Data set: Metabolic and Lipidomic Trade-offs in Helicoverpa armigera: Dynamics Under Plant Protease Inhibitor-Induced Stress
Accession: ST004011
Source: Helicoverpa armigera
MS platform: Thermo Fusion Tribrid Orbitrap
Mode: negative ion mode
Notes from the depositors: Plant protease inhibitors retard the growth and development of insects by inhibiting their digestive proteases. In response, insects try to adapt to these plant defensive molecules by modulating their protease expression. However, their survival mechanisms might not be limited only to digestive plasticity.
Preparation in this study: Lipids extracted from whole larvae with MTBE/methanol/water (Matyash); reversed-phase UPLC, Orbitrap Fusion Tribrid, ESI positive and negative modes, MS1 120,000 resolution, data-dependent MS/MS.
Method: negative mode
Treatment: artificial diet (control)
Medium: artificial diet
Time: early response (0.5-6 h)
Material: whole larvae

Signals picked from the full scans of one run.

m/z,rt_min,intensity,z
622.7923,5.64,1.7e4,-
490.1787,5.64,1.3e4,-
784.8275,5.64,9.6e3,-
668.8406,5.64,9.6e3,-
351.2537,5.64,9.5e3,-
299.0984,5.64,9.3e3,-
724.8720,5.67,8.6e4,1
500.2075,5.67,4.6e4,-
568.1948,5.67,2.7e4,-
587.2989,5.67,2.0e4,1
328.8606,5.67,1.9e4,-
808.8333,5.67,1.5e4,-
583.8836,5.67,1.3e4,-
665.3159,5.67,1.2e4,-
594.8646,5.67,1.1e4,-
480.8004,5.67,1.1e4,-
758.7673,5.67,9.3e3,-
786.8426,5.70,3.5e4,1
623.4426,5.70,1.9e4,-
854.8298,5.70,1.8e4,-
460.3041,5.70,1.2e4,-
844.8017,5.70,1.1e4,-
471.2050,5.70,9.1e3,-
581.3456,5.73,9.1e4,1
649.3331,5.73,4.9e4,1
717.3205,5.73,3.4e4,1
785.3078,5.73,2.5e4,1
853.2951,5.73,1.8e4,1
921.2824,5.76,1.3e4,-
455.2106,5.79,4.1e4,1
552.8762,5.79,1.6e4,-
721.5372,5.82,5.1e4,1
454.2024,5.82,3.4e4,-
554.8048,5.82,2.2e4,-
526.8756,5.82,1.9e4,-
412.2886,5.82,1.2e4,-
457.3166,5.82,1.1e4,-
594.8536,5.82,1.0e4,-
523.3635,5.85,7.7e4,1
707.4738,5.85,6.0e4,1
536.8837,5.85,5.4e4,-
697.4446,5.85,3.6e4,-
322.9133,5.85,3.6e4,-
285.2432,5.85,3.3e4,-
390.9008,5.85,3.1e4,-
643.4187,5.85,2.8e4,1
458.8881,5.85,2.7e4,-
455.1120,5.85,2.7e4,-
543.2994,5.85,2.6e4,1
325.1839,5.85,2.5e4,-
322.9040,5.85,2.2e4,-
430.9277,5.85,2.2e4,-
695.5213,5.85,2.1e4,-
458.8788,5.85,2.0e4,-
509.3304,5.85,1.9e4,-
390.8915,5.85,1.9e4,-
282.8552,5.85,1.8e4,-
715.3697,5.85,1.6e4,-
619.1699,5.85,1.4e4,-
779.3936,5.85,1.4e4,-
481.3530,5.85,1.4e4,-
768.4814,5.85,1.3e4,-
534.1533,5.85,1.3e4,-
847.3822,5.85,1.2e4,-
511.2731,5.85,1.1e4,-
817.1151,5.85,1.1e4,-
755.1444,5.85,1.1e4,-
734.4432,5.85,9.7e3,-
613.1525,5.85,9.2e3,-
468.8962,5.88,6.2e4,1
325.2380,5.88,6.2e4,1
395.1525,5.88,5.8e4,1
347.2200,5.88,5.4e4,1
265.1477,5.88,5.4e4,1
398.1317,5.88,4.8e4,1
309.1703,5.88,4.5e4,1
457.1124,5.88,4.4e4,1
642.3953,5.88,4.2e4,1
400.9088,5.88,4.1e4,-
609.4736,5.88,3.9e4,1
454.1130,5.88,3.4e4,-
466.1659,5.88,3.1e4,1
559.4727,5.88,3.0e4,1
451.1141,5.88,2.9e4,-
587.4313,5.88,2.9e4,1
609.5094,5.88,2.8e4,1
236.1051,5.88,2.7e4,-
486.8174,5.88,2.6e4,-
485.2575,5.88,2.3e4,-
254.9261,5.88,2.3e4,-
456.1134,5.88,2.2e4,-
339.1998,5.88,2.2e4,-
329.1521,5.88,2.0e4,-
299.9187,5.88,1.9e4,-
711.4063,5.88,1.8e4,1
453.1122,5.88,1.6e4,-
551.1822,5.88,1.6e4,-
687.1570,5.88,1.6e4,-
507.3145,5.88,1.5e4,-
328.1681,5.88,1.5e4,-
724.4627,5.88,1.5e4,-
414.1267,5.88,1.3e4,-
581.4546,5.88,1.3e4,-
823.1319,5.88,1.1e4,-
297.1527,5.88,1.1e4,-
427.1632,5.88,9.9e3,-
606.1353,5.88,9.8e3,-
788.5086,5.88,9.7e3,-
405.1608,5.91,3.8e4,1
377.1634,5.91,3.4e4,1
332.9215,5.91,2.1e4,-
254.9166,5.91,2.0e4,-
483.1948,5.91,1.8e4,-
749.1278,5.91,1.6e4,-
405.2675,5.91,1.6e4,-
261.1342,5.91,1.3e4,-
681.1403,5.91,1.0e4,-
264.9341,5.91,1.0e4,-
485.0683,5.94,7.7e4,1
603.1134,5.94,6.3e4,1
473.2821,5.94,5.6e4,1
557.1079,5.94,4.4e4,1
453.9257,5.94,4.2e4,1
513.0632,5.94,3.1e4,-
447.1451,5.94,1.9e4,-
698.4480,5.94,1.7e4,-
691.3307,5.94,1.6e4,-
535.3554,5.94,1.5e4,-
625.4687,5.94,1.4e4,-
876.5600,5.94,1.1e4,-
257.0515,5.94,1.0e4,-
242.9432,5.97,5.8e4,-
361.1628,5.97,5.4e4,1
613.3144,5.97,4.8e4,1
532.3015,5.97,3.6e4,1
418.8300,5.97,3.2e4,-
600.2891,5.97,2.4e4,1
489.3039,5.97,1.6e4,-
640.3337,5.97,1.6e4,-
668.2766,5.97,1.6e4,-
736.2642,5.97,1.5e4,-
554.8729,5.97,1.2e4,-
481.3317,5.97,9.2e3,-
338.1969,6.00,4.6e4,-
354.3010,6.00,3.1e4,1
627.4237,6.00,2.8e4,1
705.4579,6.00,2.5e4,1
695.4296,6.00,1.6e4,1
722.4477,6.00,9.7e3,1
526.8659,6.03,1.5e4,-
941.4551,6.03,1.3e4,-
790.5245,6.03,1.0e4,1
919.4735,6.06,5.7e4,1
615.3898,6.06,4.7e4,1
711.5061,6.06,1.6e4,-
607.4471,6.09,1.2e4,-
534.3173,6.09,1.2e4,-
602.3049,6.09,1.0e4,-
757.4527,6.12,4.4e4,1
367.2636,6.12,1.9e4,1
747.4237,6.12,1.9e4,1
711.4471,6.12,1.6e4,1
550.8788,6.12,1.4e4,-
699.4948,6.12,1.0e4,-
390.8802,6.12,1.0e4,-
238.9314,6.15,4.6e4,-
490.3298,6.15,2.5e4,-
511.3457,6.15,1.8e4,-
380.1658,6.15,1.4e4,-
519.3111,6.15,1.4e4,-
494.3248,6.15,1.3e4,-
763.3986,6.15,1.2e4,-
655.4422,6.15,1.2e4,-
819.4353,6.15,9.4e3,1
402.3009,6.18,3.4e4,1
308.9158,6.18,3.1e4,-
408.1604,6.21,2.1e4,-
265.9504,6.21,1.2e4,-
701.5108,6.23,3.2e4,1
719.5213,6.23,2.9e4,-
577.3172,6.23,2.0e4,1
478.3072,6.23,1.6e4,-
569.3841,6.23,1.2e4,-
579.8718,6.23,1.1e4,-
824.4693,6.23,9.9e3,-
891.5254,6.23,9.1e3,1
401.9249,6.26,2.7e4,-
369.3004,6.26,1.9e4,-
364.8772,6.26,1.7e4,-
695.4118,6.26,1.4e4,-
645.3047,6.26,1.0e4,-
492.3453,6.26,9.8e3,-
637.4318,6.29,1.4e4,1
723.5529,6.29,1.1e4,1
393.8933,6.29,1.1e4,-
443.8969,6.29,9.9e3,-
477.3038,6.32,5.6e4,-
444.8905,6.32,3.9e4,-
380.3165,6.32,2.6e4,1
458.8682,6.32,1.5e4,-
657.8879,6.32,1.5e4,-
386.9392,6.32,1.1e4,-
555.3452,6.32,9.0e3,-
568.8396,6.35,2.7e4,-
485.3477,6.35,2.2e4,1
565.3741,6.35,2.2e4,1
296.8899,6.35,1.6e4,-
360.9737,6.35,1.2e4,-
611.4893,6.35,1.2e4,-
448.8592,6.35,1.0e4,-
420.2500,6.35,1.0e4,-
551.3286,6.38,6.9e4,1
675.3346,6.38,5.5e4,1
580.8649,6.38,3.5e4,-
599.3947,6.38,2.8e4,1
500.8520,6.38,2.6e4,-
643.2643,6.38,1.6e4,-
823.4668,6.38,1.5e4,-
727.4550,6.38,9.4e3,1
306.9187,6.41,8.8e4,-
512.8776,6.41,4.1e4,-
504.8638,6.41,3.5e4,-
333.9377,6.41,2.4e4,-
515.3517,6.41,1.5e4,-
522.9143,6.41,1.3e4,-
731.5463,6.41,9.6e3,-
432.8646,6.44,2.3e4,-
644.8509,6.44,1.3e4,-
438.8735,6.44,1.2e4,-
459.8835,6.44,1.1e4,-
647.8591,6.44,9.3e3,-
635.4160,6.47,4.6e4,1
718.8550,6.47,3.7e4,-
469.9123,6.47,2.6e4,-
511.3633,6.47,2.6e4,-
708.8261,6.47,2.0e4,-
567.2603,6.47,1.9e4,1
498.9151,6.47,1.8e4,3
850.8178,6.47,1.8e4,-
527.8707,6.47,1.2e4,-
366.8743,6.47,1.1e4,-
712.8382,6.47,1.0e4,-
600.8529,6.47,9.9e3,-
483.2780,6.50,5.8e4,1
572.8513,6.50,3.2e4,-
428.3165,6.50,2.9e4,1
587.3588,6.50,2.5e4,1
475.3383,6.50,1.2e4,-
571.4000,6.50,1.0e4,-
1009.5886,6.50,9.5e3,1
625.3867,6.50,9.2e3,-
376.9031,6.53,3.1e4,-
605.8873,6.53,1.8e4,-
734.8284,6.53,1.3e4,-
511.8842,6.53,1.2e4,-
673.8749,6.53,1.1e4,-
730.8154,6.53,1.1e4,-
786.4919,6.53,1.0e4,-
502.8489,6.55,1.9e4,-
594.8423,6.55,1.8e4,-
240.9284,6.55,1.7e4,-
341.3056,6.55,1.1e4,-
512.3668,6.55,9.6e3,-
782.8305,6.58,3.4e4,-
874.5443,6.58,3.3e4,1
368.3164,6.58,2.9e4,1
640.8388,6.58,2.4e4,-
860.8466,6.58,2.1e4,1
526.8550,6.58,2.1e4,-
808.8331,6.58,1.2e4,-
928.8335,6.58,1.2e4,-
574.8480,6.58,1.2e4,-
701.3504,6.61,8.2e4,1
619.4211,6.61,2.6e4,1
541.3674,6.61,2.4e4,1
704.8146,6.61,1.6e4,-
362.2826,6.61,1.5e4,-
638.8236,6.61,1.4e4,-
372.3114,6.61,1.3e4,-
772.8017,6.61,1.2e4,-
725.8753,6.61,1.1e4,-
677.5105,6.61,1.0e4,-
784.8274,6.61,9.9e3,-
435.8934,6.61,9.5e3,-
669.2801,6.64,4.0e4,1
792.8593,6.64,3.9e4,-
604.3632,6.64,3.9e4,1
716.8398,6.64,1.8e4,-
570.8361,6.64,1.7e4,-
434.8617,6.64,1.5e4,-
854.8299,6.64,1.4e4,-
662.8284,6.64,1.3e4,-
776.8136,6.64,1.2e4,-
564.9361,6.64,1.2e4,-
496.9486,6.64,1.2e4,-
298.8869,6.64,1.1e4,-
428.9610,6.64,1.1e4,-
506.8606,6.64,1.1e4,-
844.8012,6.64,1.0e4,-
646.8558,6.67,6.8e4,-
714.8432,6.67,4.9e4,-
721.5372,6.67,4.5e4,1
589.9006,6.67,3.0e4,1
786.8425,6.67,2.6e4,-
537.8998,6.67,2.3e4,-
648.8523,6.67,2.3e4,-
636.8272,6.67,2.0e4,-
926.5371,6.67,1.6e4,-
679.4163,6.67,1.6e4,-
706.8110,6.67,1.3e4,-
411.3112,6.67,1.2e4,-
895.4732,6.67,1.2e4,-
327.2901,6.67,9.2e3,-
596.3927,6.70,6.2e4,1
994.5233,6.70,1.1e4,-
567.3685,6.70,9.1e3,-
859.5529,6.73,5.5e4,-
327.2536,6.73,3.8e4,-
367.9060,6.73,1.4e4,-
367.2461,6.73,1.3e4,-
849.5844,6.73,9.1e3,-
703.5269,6.76,3.0e4,-
941.2151,6.76,2.0e4,1
637.4321,6.76,1.9e4,1
465.2844,6.76,1.7e4,-
727.2248,6.76,1.4e4,-
591.2500,6.76,1.4e4,-
931.1864,6.76,1.0e4,-
669.2662,6.79,8.3e4,1
737.2537,6.79,6.0e4,1
805.2410,6.79,3.7e4,1
873.2282,6.79,2.8e4,1
550.2815,6.79,2.7e4,-
523.2625,6.79,2.4e4,-
659.2376,6.79,1.9e4,-
1009.2030,6.79,1.4e4,-
567.3508,6.79,1.3e4,-
747.4038,6.79,1.1e4,-
795.2126,6.79,1.1e4,-
663.2491,6.79,9.1e3,-
821.4511,6.82,3.1e4,1
825.4832,6.82,1.6e4,-
591.3201,6.82,1.6e4,-
863.1995,6.82,1.0e4,-
500.3950,6.85,2.0e4,1
514.3741,6.85,1.2e4,-
693.4946,6.88,7.6e4,1
707.4736,6.88,6.3e4,1
856.5338,6.88,4.7e4,1
770.4975,6.88,4.4e4,1
726.4794,6.88,4.2e4,1
697.4440,6.88,4.1e4,1
724.4636,6.88,3.8e4,1
494.3330,6.88,3.1e4,-
683.4659,6.88,2.8e4,1
728.4958,6.88,2.7e4,1
561.3567,6.88,2.6e4,-
611.4286,6.88,2.5e4,1
551.3043,6.88,2.4e4,1
502.3759,6.88,2.1e4,-
236.1051,6.88,2.1e4,-
768.4817,6.88,1.6e4,-
377.0852,6.88,1.6e4,-
371.9005,6.88,1.5e4,-
657.4216,6.88,1.2e4,-
478.3304,6.88,1.0e4,-
323.2201,6.88,9.8e3,-
705.4580,6.88,9.5e3,-
400.1553,6.91,5.7e4,1
699.4604,6.91,5.6e4,1
559.3070,6.91,5.5e4,-
371.1526,6.91,5.3e4,1
594.3953,6.91,4.8e4,1
701.4762,6.91,4.3e4,1
353.1634,6.91,2.8e4,-
381.1609,6.91,2.6e4,-
681.4485,6.91,2.6e4,1
627.2945,6.91,2.6e4,1
433.1122,6.91,2.3e4,-
374.1317,6.91,2.2e4,-
695.2819,6.91,2.2e4,1
1079.4455,6.91,2.2e4,1
593.3666,6.91,2.1e4,-
1147.4330,6.91,1.9e4,1
442.1660,6.91,1.8e4,-
384.1605,6.91,1.8e4,-
423.1452,6.91,1.7e4,-
301.2381,6.91,1.7e4,-
430.1129,6.91,1.6e4,-
769.5005,6.91,1.4e4,-
431.1112,6.91,1.3e4,-
651.3876,6.91,1.2e4,-
427.1137,6.91,1.1e4,-
663.1570,6.91,1.0e4,-
432.1132,6.91,9.1e3,-
429.1502,6.91,9.0e3,-
943.4711,6.94,7.9e4,1
691.4787,6.94,4.2e4,1
1011.4586,6.94,4.0e4,1
527.1821,6.94,1.1e4,-
